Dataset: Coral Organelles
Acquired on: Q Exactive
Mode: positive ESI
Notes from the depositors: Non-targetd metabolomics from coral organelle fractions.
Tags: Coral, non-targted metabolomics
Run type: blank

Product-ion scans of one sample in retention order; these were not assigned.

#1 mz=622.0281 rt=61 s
331.9524 <2>; 393.9709 <4>; 413.9746 <2>
415.9702 <3>; 455.9867 <3>; 475.9924 <4>
477.9894 <7>; 540.0059 <16>; 558.0164 <6>
622.0287 <100>

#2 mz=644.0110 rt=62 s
125.9920 <7>; 422.6834 <6>; 486.8078 <5>
518.0123 <10>; 540.0113 <5>; 602.0253 <41>
602.9827 <7>; 622.0157 <6>; 644.0107 <100>

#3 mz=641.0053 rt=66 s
374.9361 <6>; 490.0482 <6>; 538.0121 <11>
540.0158 <6>; 562.0180 <5>; 582.0197 <7>
601.9516 <7>; 602.0251 <100>; 603.0248 <15>
641.0060 <8>

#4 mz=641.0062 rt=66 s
275.9762 <6>; 338.9781 <5>; 393.9730 <6>
487.1832 <5>; 582.0052 <9>; 602.0240 <100>
603.0288 <22>; 622.0328 <5>; 637.9921 <10>
641.0057 <12>

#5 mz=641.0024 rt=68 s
283.9167 <5>; 394.9501 <5>; 433.9983 <4>
455.9873 <8>; 540.0100 <8>; 543.3826 <6>
582.0227 <12>; 602.0214 <100>; 603.0222 <25>
641.0034 <13>

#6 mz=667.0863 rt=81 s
267.9378 <3>; 393.9295 <2>; 502.8765 <2>
520.0220 <3>; 540.0095 <12>; 558.0140 <4>
602.0189 <6>; 603.0239 <4>; 622.0314 <100>
623.0347 <12>

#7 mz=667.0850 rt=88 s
475.9898 <6>; 477.9319 <4>; 477.9849 <9>
539.9974 <13>; 541.0042 <6>; 558.0291 <5>
602.0245 <18>; 622.0264 <100>; 623.0328 <11>
623.0809 <4>

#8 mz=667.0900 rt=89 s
395.9730 <4>; 477.9955 <4>; 540.0086 <18>
558.0186 <5>; 602.0247 <9>; 621.9410 <6>
622.0305 <100>; 623.0295 <14>; 624.0475 <7>
641.0202 <4>

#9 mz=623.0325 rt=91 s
331.9500 <13>; 393.9676 <22>; 413.9736 <14>
455.9844 <20>; 475.9880 <21>; 477.9850 <37>
540.0035 <100>; 541.0063 <13>; 558.0148 <31>
623.0303 <90>

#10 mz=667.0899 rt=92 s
175.0339 <4>; 209.0562 <4>; 370.9024 <4>
433.9889 <3>; 475.9904 <4>; 539.9868 <6>
540.0110 <10>; 622.0277 <100>; 623.0349 <24>
664.9829 <4>

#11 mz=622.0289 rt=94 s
393.9687 <4>; 413.9748 <3>; 415.9688 <2>
455.9868 <4>; 475.9919 <4>; 477.9884 <6>
540.0056 <16>; 541.0074 <2>; 558.0170 <5>
622.0289 <100>

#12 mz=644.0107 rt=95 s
145.0155 <8>; 517.9935 <10>; 582.0211 <24>
602.0260 <100>; 603.0369 <16>; 617.9686 <14>
637.9790 <11>; 639.9776 <12>; 640.9749 <10>
644.0121 <66>

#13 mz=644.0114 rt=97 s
331.9594 <7>; 393.9692 <14>; 518.0052 <11>
538.0067 <7>; 542.0057 <8>; 562.0072 <11>
601.9634 <10>; 602.0228 <100>; 603.0412 <13>
644.0099 <59>

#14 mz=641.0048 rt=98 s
191.1515 <4>; 320.8573 <5>; 455.9791 <4>
538.0096 <8>; 539.9923 <6>; 542.0040 <7>
602.0223 <100>; 602.9296 <4>; 603.0263 <32>
641.0081 <12>

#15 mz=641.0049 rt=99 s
459.9907 <5>; 489.5050 <6>; 540.0016 <20>
541.9984 <8>; 582.0125 <22>; 602.0243 <100>
603.0320 <20>; 619.9698 <7>; 637.9673 <5>
640.9980 <14>

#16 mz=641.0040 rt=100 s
478.0204 <5>; 518.0001 <7>; 542.0121 <6>
582.0138 <8>; 601.7941 <5>; 601.9357 <6>
602.0248 <100>; 602.9761 <5>; 603.0270 <12>
637.9551 <6>

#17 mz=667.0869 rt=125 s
334.9473 <5>; 477.9973 <4>; 520.0193 <4>
540.0066 <16>; 582.0237 <7>; 602.0173 <5>
622.0256 <100>; 623.0369 <16>; 624.0295 <7>
638.9795 <5>

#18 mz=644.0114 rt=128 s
331.9478 <9>; 455.9157 <9>; 518.0116 <9>
582.0179 <18>; 602.0220 <80>; 603.0260 <19>
619.9841 <9>; 637.9767 <11>; 639.9634 <12>
644.0110 <100>

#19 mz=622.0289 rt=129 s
331.9528 <2>; 393.9699 <4>; 413.9761 <2>
415.9719 <2>; 455.9875 <4>; 475.9934 <4>
477.9887 <6>; 540.0062 <16>; 558.0156 <5>
622.0294 <100>

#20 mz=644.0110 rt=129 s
455.9886 <10>; 478.0069 <5>; 518.0035 <9>
541.0093 <6>; 581.9932 <9>; 601.9399 <5>
602.0221 <100>; 603.0331 <13>; 640.9741 <6>
644.0151 <38>

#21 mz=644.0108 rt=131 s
331.9447 <11>; 475.9857 <9>; 517.9950 <9>
582.0222 <21>; 602.0278 <100>; 603.0267 <14>
617.9713 <14>; 619.9756 <12>; 639.9599 <10>
644.0093 <67>

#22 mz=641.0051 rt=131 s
289.9245 <5>; 450.8597 <6>; 505.1747 <5>
517.9988 <5>; 581.9615 <7>; 599.9675 <6>
601.9462 <6>; 602.0265 <100>; 603.0300 <30>
640.9977 <11>

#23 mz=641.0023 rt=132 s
229.0667 <4>; 338.0126 <6>; 477.9982 <4>
517.9974 <8>; 540.0164 <5>; 562.0120 <4>
582.0096 <7>; 602.0215 <100>; 603.0305 <13>
641.0015 <16>

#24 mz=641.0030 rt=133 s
455.9641 <4>; 484.7979 <4>; 518.0019 <6>
540.0006 <7>; 582.0116 <4>; 601.8640 <4>
602.0230 <100>; 603.0255 <16>; 604.0402 <5>
641.0085 <23>

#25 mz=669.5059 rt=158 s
393.9764 <6>; 463.9681 <7>; 476.0007 <8>
477.9828 <9>; 540.0009 <13>; 602.0173 <21>
621.9712 <13>; 622.0320 <100>; 623.0256 <12>
640.9943 <7>

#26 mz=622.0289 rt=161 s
331.9535 <2>; 393.9704 <3>; 413.9761 <3>
415.9716 <3>; 455.9855 <3>; 475.9938 <4>
477.9886 <6>; 540.0059 <15>; 558.0161 <5>
622.0289 <100>

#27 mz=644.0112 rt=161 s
393.9670 <11>; 477.9844 <8>; 542.0056 <10>
562.0298 <8>; 582.0275 <13>; 602.0248 <100>
603.0311 <17>; 604.0634 <8>; 639.9449 <7>
644.0135 <71>

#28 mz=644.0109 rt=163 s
518.0128 <9>; 538.0129 <14>; 539.9893 <12>
562.0038 <9>; 582.0105 <11>; 602.0216 <100>
603.0173 <14>; 638.9812 <7>; 639.9799 <10>
644.0121 <54>

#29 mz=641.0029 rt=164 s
417.2208 <5>; 517.9974 <9>; 519.0164 <5>
539.9921 <7>; 582.0133 <11>; 601.9277 <5>
602.0270 <100>; 603.0321 <18>; 637.9786 <7>
641.0050 <9>

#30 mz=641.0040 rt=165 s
249.9754 <4>; 398.9596 <3>; 438.9433 <2>
478.0002 <3>; 518.0016 <2>; 582.0296 <6>
601.9485 <4>; 602.0212 <100>; 603.0272 <11>
637.9669 <3>

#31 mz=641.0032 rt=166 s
310.9736 <7>; 373.9717 <7>; 540.0081 <9>
562.0131 <7>; 582.0143 <7>; 601.9444 <6>
602.0253 <100>; 603.0162 <20>; 637.9629 <7>
641.0000 <8>

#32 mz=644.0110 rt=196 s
182.9700 <8>; 393.9722 <12>; 518.0260 <7>
541.9973 <14>; 561.9955 <7>; 581.9990 <13>
602.0206 <100>; 603.0222 <10>; 619.9574 <7>
644.0065 <49>

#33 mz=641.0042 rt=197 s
284.9028 <4>; 327.9948 <6>; 455.9672 <5>
538.0085 <6>; 540.0281 <5>; 582.0238 <7>
602.0248 <100>; 603.0199 <19>; 622.0397 <7>
640.9984 <13>

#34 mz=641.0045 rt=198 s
455.9958 <7>; 477.1466 <5>; 517.9935 <4>
521.9916 <6>; 582.0122 <7>; 602.0249 <100>
603.0239 <20>; 622.0339 <5>; 637.9702 <5>
640.9974 <9>

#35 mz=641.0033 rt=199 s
326.4027 <6>; 455.9808 <4>; 538.0114 <7>
582.0275 <7>; 601.8854 <4>; 601.9418 <6>
602.0237 <100>; 603.0227 <17>; 604.0285 <7>
640.9976 <10>

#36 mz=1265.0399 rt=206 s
119.0201 <5>; 175.0255 <7>; 190.8568 <6>
194.0788 <6>; 622.0457 <15>; 644.0095 <100>
645.0201 <18>; 646.0094 <9>; 899.5688 <6>
1001.7282 <7>

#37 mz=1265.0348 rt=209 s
185.0449 <6>; 266.0289 <5>; 622.0510 <6>
640.8937 <6>; 644.0106 <100>; 644.9990 <14>
645.0271 <15>; 786.8716 <8>; 924.2033 <7>
1017.3414 <7>

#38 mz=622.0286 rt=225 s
331.9523 <2>; 393.9695 <4>; 413.9756 <3>
415.9712 <2>; 455.9861 <3>; 475.9937 <4>
477.9882 <7>; 540.0055 <16>; 558.0157 <5>
622.0286 <100>

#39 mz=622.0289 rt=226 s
331.9520 <2>; 393.9696 <4>; 413.9760 <3>
415.9711 <2>; 455.9848 <3>; 475.9916 <4>
477.9879 <7>; 540.0050 <17>; 558.0174 <6>
622.0289 <100>

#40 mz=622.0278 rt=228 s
331.9522 <2>; 393.9695 <4>; 413.9760 <3>
415.9698 <2>; 455.9850 <3>; 475.9931 <4>
477.9879 <7>; 540.0045 <16>; 558.0147 <5>
622.0276 <100>

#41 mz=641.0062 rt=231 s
129.1047 <7>; 206.0170 <5>; 411.0494 <8>
477.9930 <6>; 540.0076 <5>; 579.8838 <5>
602.0217 <100>; 603.0312 <20>; 637.9996 <5>
641.0117 <13>

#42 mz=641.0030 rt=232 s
353.8464 <5>; 373.9651 <5>; 517.9975 <11>
538.0046 <8>; 540.0012 <6>; 582.0151 <6>
601.9584 <8>; 602.0239 <100>; 603.0263 <9>
622.0135 <7>

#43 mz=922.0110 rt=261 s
221.1034 <4>; 265.1494 <4>; 367.2474 <5>
466.4185 <5>; 563.7167 <5>; 573.2731 <4>
622.0067 <4>; 643.9999 <4>; 790.0023 <6>
922.0120 <100>

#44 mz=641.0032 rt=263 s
96.9153 <9>; 105.9859 <9>; 489.0224 <8>
517.9727 <7>; 540.0203 <11>; 562.0279 <8>
601.9312 <10>; 602.0242 <100>; 603.0482 <13>
622.0179 <8>

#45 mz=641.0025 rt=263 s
175.0305 <6>; 180.0802 <9>; 232.0503 <7>
519.9951 <9>; 562.0200 <7>; 582.0131 <15>
602.0270 <100>; 603.0305 <21>; 603.0746 <6>
622.0220 <13>

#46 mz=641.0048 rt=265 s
310.9148 <6>; 397.4881 <6>; 428.0492 <8>
435.9765 <5>; 518.0018 <13>; 582.0192 <9>
601.9512 <7>; 602.0231 <100>; 602.9974 <6>
603.0319 <11>

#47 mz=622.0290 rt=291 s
331.9518 <2>; 393.9694 <4>; 413.9749 <2>
415.9722 <3>; 455.9879 <3>; 475.9937 <4>
477.9891 <6>; 540.0063 <16>; 558.0176 <5>
622.0292 <100>

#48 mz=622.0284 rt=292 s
393.9695 <4>; 413.9763 <2>; 415.9736 <3>
455.9852 <3>; 475.9940 <3>; 477.9879 <6>
540.0061 <16>; 541.0089 <2>; 558.0172 <5>
622.0294 <100>

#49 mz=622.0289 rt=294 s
393.9694 <5>; 413.9750 <3>; 415.9734 <2>
455.9868 <4>; 475.9917 <4>; 477.9894 <7>
540.0056 <17>; 541.0078 <2>; 558.0154 <5>
622.0289 <100>

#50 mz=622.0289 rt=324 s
331.9528 <3>; 393.9697 <4>; 413.9764 <2>
415.9720 <3>; 455.9880 <3>; 475.9932 <4>
477.9890 <7>; 540.0062 <15>; 558.0160 <5>
622.0292 <100>

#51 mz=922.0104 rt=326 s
194.0874 <4>; 227.1499 <5>; 284.9600 <4>
301.0979 <4>; 301.1472 <7>; 332.1297 <4>
428.8613 <5>; 668.2437 <4>; 789.9886 <6>
922.0137 <100>

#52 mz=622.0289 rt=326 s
331.9574 <2>; 393.9752 <3>; 413.9787 <2>
415.9753 <2>; 455.9897 <3>; 475.9977 <4>
477.9940 <6>; 540.0097 <16>; 558.0210 <5>
622.0330 <100>

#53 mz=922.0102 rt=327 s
284.8766 <6>; 336.9640 <6>; 346.8633 <7>
494.9385 <5>; 541.2322 <6>; 572.3546 <7>
622.0350 <6>; 782.3146 <5>; 919.7090 <12>
922.0193 <100>

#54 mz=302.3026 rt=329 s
102.0945 <7>; 106.0867 <11>; 170.9821 <4>
178.1322 <4>; 208.9480 <4>; 251.1306 <4>
284.2971 <10>; 285.2502 <4>; 285.2938 <7>
302.3055 <100>

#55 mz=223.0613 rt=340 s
107.0497 <26>; 116.0605 <35>; 139.9811 <27>
164.9826 <39>; 190.8128 <27>; 190.9996 <100>
207.0345 <100>; 209.0077 <64>; 210.0108 <34>

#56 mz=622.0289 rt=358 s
331.9537 <2>; 393.9691 <4>; 413.9759 <3>
415.9710 <2>; 455.9848 <4>; 475.9941 <4>
477.9869 <6>; 540.0052 <16>; 558.0154 <5>
622.0279 <100>

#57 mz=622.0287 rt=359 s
331.9534 <2>; 393.9688 <4>; 413.9768 <3>
415.9721 <3>; 455.9875 <4>; 475.9925 <4>
477.9892 <7>; 540.0064 <15>; 558.0173 <6>
622.0292 <100>

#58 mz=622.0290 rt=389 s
331.9531 <2>; 393.9710 <4>; 413.9762 <3>
415.9715 <2>; 455.9875 <4>; 475.9928 <4>
477.9890 <7>; 540.0066 <17>; 558.0180 <6>
622.0287 <100>

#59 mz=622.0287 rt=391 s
331.9543 <2>; 393.9711 <5>; 413.9755 <2>
415.9729 <3>; 455.9857 <4>; 475.9929 <5>
477.9891 <7>; 540.0063 <17>; 558.0157 <6>
622.0292 <100>

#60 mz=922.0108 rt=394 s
245.0811 <4>; 246.9078 <5>; 301.1474 <7>
332.8938 <6>; 380.8326 <5>; 384.7987 <4>
467.3734 <4>; 750.4895 <5>; 790.0122 <9>
922.0125 <100>

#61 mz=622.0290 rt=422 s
331.9534 <3>; 393.9699 <4>; 413.9772 <3>
455.9872 <4>; 475.9934 <4>; 477.9890 <8>
540.0056 <16>; 541.0072 <2>; 558.0164 <6>
622.0293 <100>

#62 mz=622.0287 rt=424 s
331.9529 <2>; 393.9686 <5>; 413.9734 <3>
415.9731 <3>; 455.9860 <4>; 475.9938 <4>
477.9887 <7>; 540.0064 <18>; 558.0175 <6>
622.0287 <100>

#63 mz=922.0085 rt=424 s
140.0659 <7>; 234.9277 <7>; 251.9701 <6>
315.2519 <7>; 398.8984 <6>; 457.0233 <6>
492.8537 <8>; 697.7964 <7>; 860.9695 <6>
922.0131 <100>

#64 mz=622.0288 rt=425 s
331.9538 <2>; 393.9705 <5>; 413.9773 <3>
415.9704 <3>; 455.9859 <3>; 475.9922 <5>
477.9871 <7>; 540.0049 <18>; 558.0193 <6>
622.0291 <100>

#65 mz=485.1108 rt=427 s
172.8746 <6>; 176.9987 <8>; 224.0227 <7>
225.0466 <5>; 227.0229 <6>; 252.9113 <6>
300.0594 <8>; 301.0507 <7>; 485.1172 <100>

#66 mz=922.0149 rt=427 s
175.0346 <8>; 295.1151 <6>; 378.9880 <6>
510.8577 <5>; 519.2502 <7>; 677.9876 <11>
736.4890 <6>; 790.0081 <5>; 811.9877 <5>
922.0157 <100>

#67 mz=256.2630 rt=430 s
95.0896 <6>; 102.0889 <11>; 106.0674 <6>
116.1088 <7>; 140.9006 <5>; 161.0896 <5>
183.0642 <7>; 225.1268 <5>; 245.9581 <6>
256.2600 <100>

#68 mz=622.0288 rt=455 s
331.9557 <2>; 393.9726 <4>; 413.9755 <3>
415.9714 <3>; 455.9877 <4>; 475.9937 <5>
477.9881 <7>; 540.0051 <15>; 558.0162 <5>
622.0291 <100>

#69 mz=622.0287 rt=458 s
331.9518 <2>; 393.9711 <4>; 413.9764 <2>
415.9733 <2>; 455.9850 <3>; 475.9914 <4>
477.9878 <6>; 540.0062 <15>; 558.0158 <5>
622.0289 <100>

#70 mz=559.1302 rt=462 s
184.8885 <7>; 224.0640 <7>; 225.0495 <7>
226.0340 <7>; 237.0553 <5>; 286.9973 <7>
300.0565 <8>; 301.0576 <6>; 357.0755 <6>
559.1329 <100>

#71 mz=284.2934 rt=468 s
98.0565 <7>; 102.0923 <20>; 109.1041 <6>
116.1060 <11>; 133.9731 <7>; 174.8654 <6>
214.2117 <8>; 228.8903 <8>; 240.2746 <6>
284.2963 <100>

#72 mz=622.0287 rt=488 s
351.9589 <2>; 393.9680 <3>; 413.9730 <2>
455.9853 <3>; 475.9932 <5>; 477.9872 <6>
540.0057 <16>; 541.0100 <2>; 558.0176 <5>
622.0285 <100>

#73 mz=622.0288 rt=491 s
393.9695 <4>; 413.9733 <3>; 415.9699 <2>
455.9879 <3>; 475.9926 <4>; 477.9892 <7>
540.0061 <17>; 541.0114 <2>; 558.0168 <5>
622.0284 <100>

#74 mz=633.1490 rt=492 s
223.0622 <8>; 224.0664 <4>; 299.0608 <6>
300.0618 <4>; 301.0580 <5>; 355.0698 <4>
356.0682 <8>; 357.0656 <8>; 358.0669 <6>
633.1512 <100>

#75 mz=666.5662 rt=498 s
107.0856 <5>; 177.1450 <5>; 284.8194 <10>
324.8010 <7>; 327.0789 <6>; 414.7743 <7>
427.1587 <6>; 467.2730 <5>; 622.0294 <100>
623.0381 <16>

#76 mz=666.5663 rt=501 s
175.0774 <7>; 284.8171 <7>; 285.8078 <8>
297.2034 <9>; 300.8024 <7>; 302.9340 <6>
324.7953 <6>; 622.0302 <100>; 623.0238 <7>
624.0398 <12>

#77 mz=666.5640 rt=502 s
190.8979 <7>; 252.2531 <5>; 284.8126 <10>
323.1487 <5>; 395.1455 <5>; 446.7182 <5>
539.9729 <5>; 622.0278 <100>; 623.0267 <12>
666.5547 <15>

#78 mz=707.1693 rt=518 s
167.0556 <4>; 225.0421 <4>; 285.0147 <5>
301.0539 <4>; 355.0681 <7>; 356.0652 <7>
357.0677 <8>; 358.0597 <5>; 359.0255 <4>
707.1702 <100>

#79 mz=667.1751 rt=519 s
167.0533 <29>; 225.0399 <27>; 239.0935 <34>
284.8111 <23>; 299.0641 <26>; 341.0175 <21>
359.0260 <100>; 360.0257 <24>; 361.0215 <28>
622.0257 <86>

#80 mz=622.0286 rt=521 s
331.9516 <2>; 393.9684 <4>; 413.9753 <3>
415.9720 <3>; 455.9848 <4>; 475.9937 <5>
477.9891 <8>; 540.0051 <16>; 558.0170 <6>
622.0294 <100>

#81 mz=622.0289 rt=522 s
331.9517 <2>; 393.9689 <4>; 413.9756 <3>
415.9737 <3>; 455.9873 <4>; 475.9921 <5>
477.9860 <7>; 540.0060 <18>; 558.0173 <5>
622.0296 <100>

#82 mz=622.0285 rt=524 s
331.9522 <3>; 393.9690 <4>; 413.9754 <3>
415.9718 <3>; 455.9858 <4>; 475.9913 <4>
477.9875 <8>; 540.0056 <16>; 558.0172 <6>
622.0289 <100>

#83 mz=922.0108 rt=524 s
203.0596 <7>; 207.0186 <7>; 272.9379 <6>
284.8155 <25>; 325.1321 <5>; 336.2078 <5>
396.9931 <6>; 440.7348 <6>; 508.9634 <6>
922.0087 <100>

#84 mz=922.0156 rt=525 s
190.9022 <6>; 284.0014 <7>; 284.8149 <14>
285.8329 <7>; 342.7439 <5>; 344.7696 <6>
366.1422 <6>; 367.1968 <6>; 426.2797 <5>
922.0129 <100>

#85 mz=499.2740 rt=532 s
145.0970 <6>; 155.0309 <6>; 245.0775 <5>
260.1241 <5>; 284.8143 <6>; 314.0795 <5>
315.0941 <5>; 335.1492 <5>; 367.2228 <6>
499.2727 <100>

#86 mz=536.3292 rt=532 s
253.0415 <100>; 254.0435 <7>; 282.2771 <21>
283.2847 <6>; 309.1041 <84>; 310.1054 <19>
327.1193 <9>; 365.1667 <69>; 366.1714 <16>
421.2339 <6>

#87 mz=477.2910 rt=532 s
147.1162 <11>; 194.0289 <2>; 253.0427 <100>
254.0406 <13>; 271.0540 <8>; 309.1005 <33>
310.1101 <3>; 364.1785 <3>; 365.1673 <11>
366.1704 <3>

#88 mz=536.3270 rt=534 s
253.0413 <75>; 254.0388 <13>; 281.2853 <9>
282.2442 <8>; 282.2825 <24>; 299.2910 <8>
309.1056 <78>; 310.1061 <30>; 365.1662 <100>
366.1731 <17>

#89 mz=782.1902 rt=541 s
184.0713 <6>; 225.0535 <5>; 287.0036 <5>
299.0609 <5>; 301.0614 <5>; 356.0688 <5>
358.0645 <4>; 361.0254 <7>; 374.1009 <5>
782.1935 <100>

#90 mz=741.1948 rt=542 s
149.0446 <24>; 167.0556 <54>; 225.0414 <34>
239.0938 <40>; 299.0602 <100>; 300.0620 <25>
301.0578 <18>; 344.9734 <19>; 359.0265 <63>
415.0373 <16>

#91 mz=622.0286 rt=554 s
331.9517 <3>; 393.9683 <5>; 413.9744 <3>
415.9725 <3>; 455.9851 <4>; 475.9913 <5>
477.9870 <7>; 540.0059 <17>; 558.0150 <6>
622.0283 <100>

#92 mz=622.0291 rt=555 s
331.9524 <3>; 393.9684 <4>; 413.9741 <3>
455.9854 <4>; 475.9900 <5>; 477.9868 <8>
540.0050 <18>; 541.0071 <2>; 558.0168 <7>
622.0284 <100>

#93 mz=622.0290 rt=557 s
393.9679 <3>; 413.9750 <4>; 415.9713 <3>
455.9860 <4>; 475.9905 <4>; 477.9889 <7>
540.0062 <18>; 541.0087 <2>; 558.0197 <6>
622.0291 <100>

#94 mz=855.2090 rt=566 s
167.0523 <11>; 223.0646 <9>; 285.0118 <11>
299.0584 <14>; 355.0692 <34>; 356.0666 <18>
357.0699 <20>; 359.0276 <10>; 361.0262 <11>
855.2097 <100>

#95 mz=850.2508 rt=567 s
223.0583 <36>; 297.0869 <19>; 299.0595 <42>
300.0602 <18>; 355.0677 <100>; 356.0726 <42>
359.0292 <36>; 371.0977 <20>; 429.0845 <32>
445.1209 <24>

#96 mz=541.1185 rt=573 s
123.0390 <4>; 168.0586 <4>; 207.0331 <4>
282.2877 <4>; 283.0446 <6>; 299.0594 <8>
300.0612 <5>; 301.0595 <14>; 302.0624 <7>
541.1194 <100>

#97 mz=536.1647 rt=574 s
149.0448 <15>; 167.0552 <34>; 225.0423 <13>
239.0911 <13>; 281.0509 <17>; 282.2807 <12>
299.0607 <100>; 300.0591 <22>; 301.0585 <17>
344.9752 <20>

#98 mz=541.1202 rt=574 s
167.0543 <6>; 168.0554 <4>; 283.2797 <4>
284.0312 <3>; 299.0601 <6>; 300.0621 <5>
301.0554 <14>; 302.0657 <3>; 303.0552 <4>
541.1215 <100>

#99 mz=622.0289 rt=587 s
289.9408 <3>; 331.9517 <5>; 351.9615 <3>
393.9692 <8>; 415.9700 <3>; 475.9932 <7>
477.9918 <8>; 540.0073 <21>; 558.0170 <5>
622.0298 <100>

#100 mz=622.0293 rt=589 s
291.9408 <2>; 331.9519 <3>; 393.9703 <4>
415.9724 <4>; 455.9870 <3>; 475.9998 <7>
477.9886 <7>; 540.0067 <19>; 558.0106 <4>
622.0294 <100>
